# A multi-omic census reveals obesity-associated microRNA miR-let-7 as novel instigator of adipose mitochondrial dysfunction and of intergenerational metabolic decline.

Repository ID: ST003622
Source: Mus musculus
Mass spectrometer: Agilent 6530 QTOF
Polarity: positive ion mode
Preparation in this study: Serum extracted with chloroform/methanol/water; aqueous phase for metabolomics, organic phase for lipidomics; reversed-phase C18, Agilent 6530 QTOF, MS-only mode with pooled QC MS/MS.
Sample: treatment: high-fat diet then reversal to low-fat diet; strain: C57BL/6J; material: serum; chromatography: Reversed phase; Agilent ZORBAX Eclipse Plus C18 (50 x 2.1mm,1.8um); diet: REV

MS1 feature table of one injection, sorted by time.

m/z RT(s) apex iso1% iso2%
124.085 451 7.8e2 - -
473.294 451 7.0e2 - -
379.260 452 7.9e2 - -
459.273 452 7.4e2 - -
341.360 452 7.0e2 - -
683.426 452 3.1e3 41 28
699.407 452 1.4e3 49 42
147.077 452 7.9e2 - -
362.923 452 7.3e2 - -
640.410 452 7.0e2 - -
447.341 453 1.4e3 - -
480.233 453 1.1e3 - -
655.380 453 1.0e3 - -
391.283 453 9.3e2 - -
923.004 453 8.8e2 - -
441.189 453 2.8e3 29 -
894.478 453 2.4e3 64 27
639.406 453 1.9e3 - -
143.032 453 1.3e3 - -
294.175 453 1.1e3 - -
426.305 453 1.0e3 - -
458.271 454 1.5e3 - -
429.310 454 8.7e2 - -
428.299 454 1.4e3 - -
895.493 454 1.2e3 - -
595.377 454 1.8e3 39 -
943.990 454 9.2e2 - -
256.301 455 3.5e3 - -
227.124 455 1.8e3 - -
167.031 455 7.8e2 - -
229.269 455 7.1e2 - -
551.350 455 1.7e3 39 -
352.336 455 1.2e3 - -
121.139 455 1.0e3 - -
567.322 455 8.6e2 - -
485.191 455 1.2e3 41 -
114.066 455 1.1e3 - -
430.909 455 7.9e2 - -
64.079 455 7.0e2 - -
502.371 456 4.2e3 31 -
507.326 456 2.3e3 34 -
422.324 456 1.7e3 - -
551.357 456 1.5e3 - -
997.690 456 7.4e2 - -
458.341 456 4.2e3 - -
414.319 456 3.7e3 - -
375.246 456 3.4e3 - -
463.300 456 3.3e3 35 -
479.272 456 8.4e2 - -
901.420 456 8.2e2 - -
375.249 456 3.7e3 - -
370.293 456 2.7e3 39 -
415.317 456 1.2e3 - -
391.216 456 9.8e2 40 -
435.247 456 9.2e2 - -
217.104 457 1.5e3 - -
147.982 457 1.0e3 - -
261.130 457 9.9e2 - -
341.275 457 9.5e2 - -
429.310 457 7.4e2 - -
383.201 457 9.2e2 - -
859.601 458 4.3e3 - -
861.603 458 1.1e3 - -
276.165 458 9.2e2 - -
591.415 458 9.0e2 - -
342.370 458 1.9e3 - -
447.348 458 1.3e3 32 -
331.206 459 8.4e2 - -
332.323 459 7.2e2 - -
414.314 459 7.1e2 - -
844.512 459 1.2e3 57 43
385.292 459 9.8e2 - -
459.269 459 9.7e2 - -
363.245 459 7.4e2 - -
943.990 459 7.9e2 - -
145.113 459 7.1e2 - -
590.429 460 1.3e3 38 -
145.079 460 1.2e3 - -
800.489 460 1.0e3 58 43
485.194 460 1.0e3 - -
64.082 460 8.5e2 - -
509.285 460 7.3e2 - -
501.163 460 1.0e3 - -
339.272 460 9.5e2 - -
118.085 460 7.4e2 - -
362.928 460 6.9e2 - -
485.190 461 1.3e3 - -
276.168 461 1.1e3 - -
756.461 461 8.8e2 - -
341.273 461 8.6e2 - -
228.267 461 3.7e3 - -
901.436 462 1.8e3 29 -
399.212 462 1.2e3 - -
426.306 462 8.2e2 - -
723.499 462 7.0e2 - -
590.417 462 1.0e3 - -
712.430 462 9.6e2 - -
167.032 462 7.7e2 - -
340.355 463 2.0e3 - -
861.607 463 1.1e3 - -
